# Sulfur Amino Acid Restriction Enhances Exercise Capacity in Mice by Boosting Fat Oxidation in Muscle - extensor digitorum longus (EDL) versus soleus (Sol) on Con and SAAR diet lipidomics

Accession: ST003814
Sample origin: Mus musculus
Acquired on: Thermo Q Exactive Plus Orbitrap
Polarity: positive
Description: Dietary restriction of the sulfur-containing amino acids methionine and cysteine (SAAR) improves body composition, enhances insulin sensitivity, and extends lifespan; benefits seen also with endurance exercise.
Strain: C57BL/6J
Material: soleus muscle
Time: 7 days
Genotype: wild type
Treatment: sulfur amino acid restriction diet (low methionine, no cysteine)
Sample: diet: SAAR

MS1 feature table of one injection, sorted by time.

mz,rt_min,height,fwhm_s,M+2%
642.545,16.48,1.0e6,10,-
790.704,16.48,3.1e5,74,-
521.529,16.50,9.2e5,24,-
627.451,16.50,9.0e5,10,-
596.597,16.50,6.1e5,15,-
776.638,16.50,5.8e5,15,-
770.649,16.50,5.5e5,15,-
664.550,16.50,5.2e5,17,-
648.629,16.50,4.2e5,10,-
587.456,16.50,3.6e5,8,-
385.273,16.50,3.3e5,13,-
841.714,16.53,1.4e6,11,-
529.353,16.53,6.7e5,15,-
264.268,16.53,4.3e5,18,-
769.594,16.53,3.4e5,11,-
668.595,16.53,3.3e5,8,-
531.407,16.55,2.7e6,214,-
621.545,16.55,1.9e6,11,-
628.602,16.55,1.8e6,10,-
720.649,16.55,1.4e6,13,-
537.535,16.55,8.0e5,123,-
644.560,16.55,7.6e5,14,-
666.639,16.55,6.6e5,13,-
908.719,16.55,3.7e5,32,-
637.623,16.55,3.6e5,75,-
854.707,16.55,3.5e5,10,-
265.252,16.55,3.5e5,161,-
733.717,16.55,3.0e5,7,-
666.602,16.57,1.4e6,11,-
758.605,16.57,1.2e6,11,-
691.526,16.57,1.1e6,10,-
818.663,16.57,9.0e5,10,-
730.351,16.57,9.0e5,11,-
700.551,16.57,7.9e5,10,-
918.739,16.60,2.0e6,24,-
680.702,16.60,1.8e6,11,-
808.665,16.60,1.6e6,11,-
694.718,16.60,1.3e6,8,-
848.696,16.60,1.3e6,18,-
608.597,16.60,1.2e6,8,-
